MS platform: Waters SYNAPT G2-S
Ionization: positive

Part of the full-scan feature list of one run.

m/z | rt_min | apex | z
487.230 | 7.36 | 2.6e2 | -
527.313 | 7.36 | 2.1e2 | -
419.201 | 7.42 | 8.2e2 | -
301.178 | 7.42 | 5.9e2 | -
179.064 | 7.42 | 4.3e2 | -
371.163 | 7.42 | 3.7e2 | -
163.112 | 7.42 | 2.8e2 | -
149.022 | 7.50 | 6.1e2 | -
140.995 | 7.50 | 4.3e2 | -
142.992 | 7.50 | 2.0e2 | -
197.127 | 7.50 | 1.6e2 | -
228.268 | 7.55 | 5.2e2 | -
143.981 | 7.55 | 3.1e2 | -
443.195 | 7.55 | 2.7e2 | -
275.163 | 7.55 | 2.6e2 | -
174.092 | 7.55 | 2.6e2 | -
309.169 | 7.55 | 2.4e2 | -
505.275 | 7.55 | 1.9e2 | -
136.048 | 7.55 | 1.7e2 | -
102.954 | 7.63 | 3.6e2 | -
125.070 | 7.63 | 1.3e2 | -
286.311 | 7.69 | 6.5e2 | -
491.261 | 7.69 | 4.3e2 | -
101.957 | 7.69 | 1.9e2 | -
209.190 | 7.75 | 5.2e2 | -
235.171 | 7.75 | 3.4e2 | -
171.099 | 7.75 | 3.2e2 | -
240.234 | 7.75 | 2.9e2 | -
293.170 | 7.75 | 2.4e2 | -
117.959 | 7.83 | 7.8e2 | -
273.093 | 7.83 | 2.6e2 | -
146.980 | 7.83 | 2.2e2 | -
249.181 | 7.96 | 4.3e2 | -
165.990 | 7.96 | 3.8e2 | -
140.069 | 7.96 | 3.4e2 | -
110.008 | 7.96 | 1.8e2 | -
110.060 | 7.96 | 1.5e2 | -
101.510 | 7.96 | 1.2e2 | -
185.115 | 7.96 | 1.0e2 | -
174.128 | 8.02 | 6.0e2 | -
223.206 | 8.02 | 5.3e2 | -
207.109 | 8.02 | 3.8e2 | -
121.039 | 8.02 | 1.7e2 | -
307.187 | 8.10 | 9.3e2 | -
337.104 | 8.10 | 7.4e2 | -
152.022 | 8.10 | 3.2e2 | -
229.085 | 8.10 | 3.0e2 | -
273.097 | 8.10 | 2.6e2 | -
282.221 | 8.15 | 3.7e2 | -
125.972 | 8.15 | 1.7e2 | -
116.962 | 8.15 | 1.7e2 | -
187.126 | 8.21 | 7.2e2 | -
125.082 | 8.21 | 3.6e2 | -
174.089 | 8.21 | 3.3e2 | -
110.072 | 8.21 | 1.5e2 | -
402.356 | 8.29 | 8.3e2 | -
184.888 | 8.29 | 4.3e2 | -
116.972 | 8.29 | 3.8e2 | -
436.342 | 8.29 | 3.4e2 | -
105.954 | 8.29 | 3.0e2 | -
142.984 | 8.29 | 2.4e2 | -
245.101 | 8.29 | 2.3e2 | -
224.029 | 8.29 | 1.4e2 | -
171.149 | 8.35 | 8.3e2 | -
144.982 | 8.35 | 3.7e2 | -
273.167 | 8.35 | 3.4e2 | -
220.109 | 8.35 | 2.9e2 | -
122.096 | 8.35 | 2.4e2 | -
237.185 | 8.35 | 2.3e2 | -
167.986 | 8.35 | 2.1e2 | -
100.014 | 8.35 | 1.8e2 | -
100.510 | 8.43 | 6.4e2 | -
235.168 | 8.48 | 8.9e2 | -
335.218 | 8.62 | 7.3e2 | -
299.161 | 8.68 | 8.7e2 | -
199.180 | 8.68 | 5.3e2 | -
649.704 | 8.68 | 5.3e2 | -
149.023 | 8.82 | 7.1e2 | -
666.424 | 9.04 | 5.0e2 | -
251.236 | 9.04 | 4.1e2 | -
622.396 | 9.10 | 7.7e2 | -
158.097 | 9.15 | 3.9e2 | -
313.234 | 9.15 | 2.2e2 | -
557.092 | 9.23 | 2.6e2 | -
487.355 | 9.29 | 6.1e2 | -
307.153 | 9.29 | 5.5e2 | -
531.382 | 9.29 | 5.1e2 | -
332.330 | 9.29 | 3.9e2 | -
194.118 | 9.29 | 2.6e2 | -
148.087 | 9.29 | 2.4e2 | -
220.111 | 9.29 | 1.3e2 | -
385.291 | 9.37 | 8.4e2 | -
429.317 | 9.37 | 6.2e2 | -
299.163 | 9.37 | 5.6e2 | -
235.131 | 9.37 | 3.6e2 | -
252.875 | 9.37 | 3.2e2 | -
175.131 | 9.37 | 1.5e2 | -
443.331 | 9.42 | 6.4e2 | -
236.167 | 9.42 | 3.0e2 | -
166.084 | 9.42 | 2.7e2 | -
213.146 | 9.42 | 2.3e2 | -
160.096 | 9.42 | 1.6e2 | -
171.099 | 9.50 | 3.7e2 | -
229.086 | 9.50 | 2.6e2 | -
165.114 | 9.50 | 2.4e2 | -
347.180 | 9.50 | 2.4e2 | -
258.821 | 9.50 | 1.9e2 | -
218.107 | 9.50 | 1.8e2 | -
199.182 | 9.56 | 4.5e2 | -
349.030 | 9.56 | 3.0e2 | -
224.029 | 9.56 | 2.1e2 | -
284.818 | 9.56 | 1.6e2 | -
335.063 | 9.56 | 1.4e2 | -
205.032 | 9.56 | 1.3e2 | -
399.307 | 9.62 | 7.7e2 | -
230.247 | 9.62 | 3.7e2 | -
429.235 | 9.62 | 2.4e2 | -
136.022 | 9.62 | 2.1e2 | -
242.847 | 9.62 | 2.1e2 | -
174.127 | 9.69 | 4.0e2 | -
402.357 | 9.69 | 1.6e2 | -
253.142 | 9.69 | 1.4e2 | -
153.070 | 9.69 | 1.1e2 | -
273.094 | 9.75 | 4.4e2 | -
159.019 | 9.75 | 3.0e2 | -
136.048 | 9.75 | 2.6e2 | -
144.081 | 9.75 | 2.1e2 | -
308.154 | 9.75 | 2.1e2 | -
350.253 | 9.75 | 1.6e2 | -
134.964 | 9.75 | 1.4e2 | -
366.136 | 9.75 | 1.2e2 | -
243.120 | 9.83 | 3.4e2 | -
352.899 | 9.83 | 1.8e2 | -
121.039 | 9.83 | 1.8e2 | -
231.122 | 9.83 | 1.8e2 | -
210.192 | 9.89 | 2.2e2 | -
141.091 | 9.89 | 1.9e2 | -
421.232 | 9.89 | 1.7e2 | -
273.146 | 9.89 | 1.5e2 | -
304.300 | 9.89 | 1.4e2 | -
351.093 | 9.89 | 1.4e2 | -
112.895 | 9.89 | 1.4e2 | -
182.058 | 9.89 | 1.2e2 | -
413.321 | 9.96 | 6.6e2 | -
144.982 | 9.96 | 5.3e2 | -
457.349 | 9.96 | 4.0e2 | -
251.235 | 9.96 | 3.8e2 | -
375.213 | 9.96 | 3.6e2 | -
329.192 | 9.96 | 1.7e2 | -
149.082 | 9.96 | 1.6e2 | -
224.210 | 9.96 | 1.3e2 | -
255.121 | 9.96 | 1.2e2 | -
215.125 | 10.02 | 7.8e2 | -
268.850 | 10.02 | 2.6e2 | -
238.222 | 10.02 | 2.3e2 | -
320.863 | 10.02 | 2.2e2 | -
326.378 | 10.02 | 2.0e2 | -
301.075 | 10.08 | 4.9e2 | -
261.109 | 10.08 | 2.8e2 | -
343.129 | 10.08 | 2.7e2 | -
187.095 | 10.08 | 2.5e2 | -
103.075 | 10.08 | 1.3e2 | -
305.153 | 10.08 | 8.8e1 | -
311.126 | 10.15 | 8.0e2 | -
231.145 | 10.15 | 4.0e2 | -
110.071 | 10.15 | 3.2e2 | -
138.103 | 10.15 | 3.0e2 | -
285.075 | 10.15 | 2.5e2 | -
248.136 | 10.15 | 2.4e2 | -
336.835 | 10.15 | 2.3e2 | -
177.111 | 10.15 | 2.1e2 | -
125.071 | 10.15 | 1.8e2 | -
285.203 | 10.15 | 1.8e2 | -
221.116 | 10.21 | 4.6e2 | -
378.902 | 10.21 | 4.4e2 | -
237.185 | 10.21 | 3.6e2 | -
271.187 | 10.21 | 2.8e2 | -
301.165 | 10.21 | 2.0e2 | -
153.066 | 10.21 | 1.4e2 | -
248.872 | 10.21 | 1.2e2 | -
313.077 | 10.27 | 7.8e2 | -
273.166 | 10.27 | 7.2e2 | -
235.130 | 10.27 | 4.6e2 | -
582.860 | 10.27 | 2.5e2 | -
133.065 | 10.27 | 2.0e2 | -
429.240 | 10.27 | 1.9e2 | -
436.857 | 10.27 | 1.6e2 | -
184.889 | 10.33 | 7.3e2 | -
200.863 | 10.33 | 5.0e2 | -
210.157 | 10.33 | 2.9e2 | -
337.104 | 10.33 | 2.8e2 | -
335.058 | 10.33 | 2.7e2 | -
779.146 | 10.33 | 2.5e2 | 1
300.165 | 10.33 | 2.2e2 | -
239.124 | 10.33 | 2.2e2 | -
287.147 | 10.33 | 1.8e2 | -
354.282 | 10.33 | 1.7e2 | -
758.217 | 10.33 | 1.7e2 | -
163.096 | 10.33 | 1.6e2 | -
282.281 | 10.38 | 5.4e2 | -
144.982 | 10.38 | 5.3e2 | -
236.170 | 10.38 | 2.8e2 | -
215.088 | 10.38 | 2.1e2 | -
472.811 | 10.38 | 1.3e2 | -
446.890 | 10.46 | 2.8e2 | -
247.118 | 10.46 | 2.6e2 | -
216.921 | 10.46 | 2.2e2 | -
216.836 | 10.46 | 1.8e2 | -
524.359 | 10.52 | 3.0e2 | -
405.170 | 10.52 | 3.0e2 | -
114.092 | 10.52 | 2.2e2 | -
194.116 | 10.52 | 2.0e2 | -
121.005 | 10.52 | 1.1e2 | -
257.136 | 10.60 | 4.7e2 | -
365.132 | 10.60 | 3.2e2 | -
125.090 | 10.60 | 2.7e2 | -
147.092 | 10.60 | 2.4e2 | -
343.294 | 10.60 | 2.0e2 | -
718.839 | 10.60 | 1.9e2 | -
431.194 | 10.60 | 1.7e2 | -
152.021 | 10.60 | 1.7e2 | -
452.832 | 10.60 | 1.5e2 | -
237.109 | 10.65 | 2.9e2 | -
261.108 | 10.65 | 2.7e2 | -
420.884 | 10.65 | 2.1e2 | -
368.424 | 10.65 | 1.8e2 | -
174.088 | 10.65 | 1.3e2 | -
134.964 | 10.65 | 1.3e2 | -
313.088 | 10.73 | 4.0e2 | -
144.991 | 10.73 | 3.8e2 | -
265.252 | 10.73 | 2.3e2 | -
291.156 | 10.73 | 2.1e2 | -
258.279 | 10.73 | 1.9e2 | -
249.220 | 10.73 | 1.8e2 | -
234.895 | 10.73 | 1.8e2 | -
293.173 | 10.73 | 1.5e2 | -
140.068 | 10.73 | 1.5e2 | -
199.178 | 10.79 | 3.3e2 | -
271.152 | 10.79 | 2.6e2 | -
187.128 | 10.79 | 2.4e2 | -
239.088 | 10.79 | 2.3e2 | -
215.088 | 10.79 | 2.1e2 | -
294.941 | 10.79 | 1.8e2 | -
148.089 | 10.79 | 1.8e2 | -
133.076 | 10.79 | 1.7e2 | -
118.065 | 10.79 | 1.6e2 | -
150.102 | 10.79 | 1.4e2 | -
394.872 | 10.84 | 2.7e2 | -
233.076 | 10.84 | 2.7e2 | -
218.107 | 10.84 | 1.5e2 | -
304.297 | 10.84 | 1.4e2 | -
598.836 | 10.84 | 1.1e2 | -
320.864 | 10.91 | 1.7e2 | -
280.096 | 10.91 | 1.5e2 | -
143.041 | 10.91 | 1.4e2 | -
177.093 | 10.91 | 1.1e2 | -
334.065 | 10.97 | 5.2e2 | -
123.092 | 10.97 | 4.3e2 | -
315.135 | 10.97 | 2.0e2 | -
156.043 | 10.97 | 1.9e2 | -
650.846 | 10.97 | 1.7e2 | -
245.112 | 11.00 | 4.7e2 | -
582.397 | 11.00 | 3.1e2 | -
368.869 | 11.00 | 2.3e2 | -
137.108 | 11.00 | 2.0e2 | -
666.826 | 11.00 | 1.4e2 | -
178.124 | 11.00 | 1.1e2 | -
149.108 | 11.00 | 8.3e1 | -
132.062 | 11.08 | 4.7e2 | -
514.873 | 11.08 | 2.8e2 | -
247.118 | 11.08 | 2.1e2 | -
335.125 | 11.08 | 2.1e2 | -
566.887 | 11.08 | 1.9e2 | -
248.870 | 11.08 | 1.6e2 | -
207.111 | 11.08 | 1.3e2 | -
373.221 | 11.08 | 1.2e2 | -
457.270 | 11.13 | 5.8e2 | -
282.279 | 11.13 | 5.3e2 | -
227.154 | 11.13 | 2.4e2 | -
315.180 | 11.13 | 2.3e2 | -
239.125 | 11.13 | 1.3e2 | -
317.120 | 11.21 | 5.6e2 | -
441.297 | 11.21 | 4.2e2 | -
251.237 | 11.21 | 3.7e2 | -
112.896 | 11.21 | 3.0e2 | -
301.160 | 11.21 | 2.7e2 | -
253.143 | 11.21 | 2.2e2 | -
203.106 | 11.21 | 2.0e2 | -
210.194 | 11.21 | 2.0e2 | -
108.081 | 11.21 | 2.0e2 | -
343.296 | 11.21 | 1.9e2 | -
279.155 | 11.21 | 1.7e2 | -
640.818 | 11.21 | 1.5e2 | -
734.802 | 11.21 | 1.4e2 | -
234.891 | 11.21 | 1.3e2 | -
708.810 | 11.21 | 1.2e2 | -
610.188 | 11.21 | 1.2e2 | -
429.238 | 11.27 | 2.1e2 | -
834.747 | 11.27 | 9.8e1 | -
273.167 | 11.34 | 7.7e2 | -
223.205 | 11.34 | 5.3e2 | -
362.923 | 11.34 | 5.0e2 | -
230.247 | 11.34 | 4.7e2 | -
227.126 | 11.34 | 4.3e2 | -
352.810 | 11.34 | 1.1e2 | -
213.108 | 11.40 | 4.0e2 | -
611.421 | 11.40 | 3.2e2 | -
323.125 | 11.40 | 2.1e2 | -
292.115 | 11.40 | 1.6e2 | -
377.121 | 11.40 | 1.5e2 | -
634.872 | 11.40 | 1.5e2 | -
702.862 | 11.40 | 1.5e2 | -
307.151 | 11.46 | 8.3e2 | -
123.056 | 11.46 | 2.8e2 | -
282.221 | 11.51 | 3.9e2 | -
355.280 | 11.51 | 2.1e2 | -
245.136 | 11.51 | 2.1e2 | -
141.066 | 11.51 | 1.9e2 | -
530.848 | 11.51 | 1.8e2 | -
140.069 | 11.51 | 1.7e2 | -
152.118 | 11.51 | 1.6e2 | -
109.076 | 11.55 | 3.1e2 | -
251.164 | 11.55 | 2.6e2 | -
177.091 | 11.55 | 2.6e2 | -
144.990 | 11.55 | 2.3e2 | -
261.112 | 11.55 | 2.1e2 | -
157.080 | 11.55 | 1.7e2 | -
194.130 | 11.55 | 1.7e2 | -
168.081 | 11.55 | 1.0e2 | -
285.133 | 11.55 | 9.2e1 | -
106.951 | 11.61 | 4.6e2 | -
273.094 | 11.61 | 4.4e2 | -
365.136 | 11.61 | 4.0e2 | -
163.097 | 11.61 | 2.5e2 | -
313.236 | 11.61 | 2.0e2 | -
308.154 | 11.61 | 1.9e2 | -
139.098 | 11.61 | 1.5e2 | -
734.816 | 11.61 | 1.3e2 | -
220.143 | 11.61 | 1.2e2 | -
271.188 | 11.69 | 3.1e2 | -
337.103 | 11.69 | 2.5e2 | -
273.186 | 11.69 | 2.1e2 | -
221.150 | 11.69 | 2.0e2 | -
255.119 | 11.69 | 1.2e2 | -
375.214 | 11.75 | 3.7e2 | -
436.860 | 11.75 | 2.1e2 | -
258.280 | 11.75 | 1.4e2 | -
285.202 | 11.75 | 1.4e2 | -
430.913 | 11.77 | 4.6e2 | -
326.887 | 11.77 | 1.9e2 | -
174.081 | 11.77 | 1.7e2 | -
347.177 | 11.77 | 1.1e2 | -
201.073 | 11.84 | 3.5e2 | -
332.330 | 11.84 | 3.1e2 | -
238.225 | 11.84 | 2.4e2 | -
218.106 | 11.84 | 2.1e2 | -
277.178 | 11.84 | 1.9e2 | -
130.066 | 11.84 | 1.7e2 | -
274.871 | 11.84 | 1.4e2 | -
329.192 | 11.84 | 1.2e2 | -
179.063 | 11.88 | 3.7e2 | -
174.127 | 11.88 | 3.2e2 | -
261.108 | 11.88 | 2.8e2 | -
141.091 | 11.88 | 2.0e2 | -
304.299 | 11.88 | 2.0e2 | -
194.119 | 11.88 | 1.9e2 | -
315.181 | 11.88 | 1.8e2 | -
274.171 | 11.88 | 1.8e2 | -
224.028 | 11.88 | 1.6e2 | -
297.239 | 11.88 | 1.6e2 | -
498.903 | 11.88 | 1.2e2 | -
125.108 | 11.96 | 3.9e2 | -
125.071 | 11.96 | 1.9e2 | -
152.023 | 11.96 | 1.6e2 | -
140.068 | 11.96 | 1.6e2 | -
258.896 | 12.02 | 3.6e2 | -
165.113 | 12.02 | 3.0e2 | -
151.124 | 12.02 | 2.2e2 | -
294.940 | 12.02 | 1.4e2 | -
335.057 | 12.06 | 1.9e2 | -
144.081 | 12.06 | 1.7e2 | -
177.112 | 12.06 | 1.5e2 | -
237.221 | 12.13 | 9.0e2 | -
357.147 | 12.13 | 5.5e2 | -
125.091 | 12.13 | 3.1e2 | -
247.117 | 12.13 | 2.7e2 | -
189.114 | 12.13 | 2.2e2 | -
118.065 | 12.13 | 1.4e2 | -
452.834 | 12.13 | 1.3e2 | -
301.139 | 12.19 | 3.2e2 | -
272.151 | 12.19 | 2.2e2 | -
175.132 | 12.19 | 2.2e2 | -
343.296 | 12.19 | 2.0e2 | -
210.157 | 12.19 | 2.0e2 | -
157.084 | 12.19 | 1.8e2 | -
292.114 | 12.19 | 1.7e2 | -
151.040 | 12.19 | 1.6e2 | -
425.132 | 12.19 | 1.5e2 | -
504.843 | 12.19 | 1.5e2 | -
289.068 | 12.19 | 1.5e2 | -
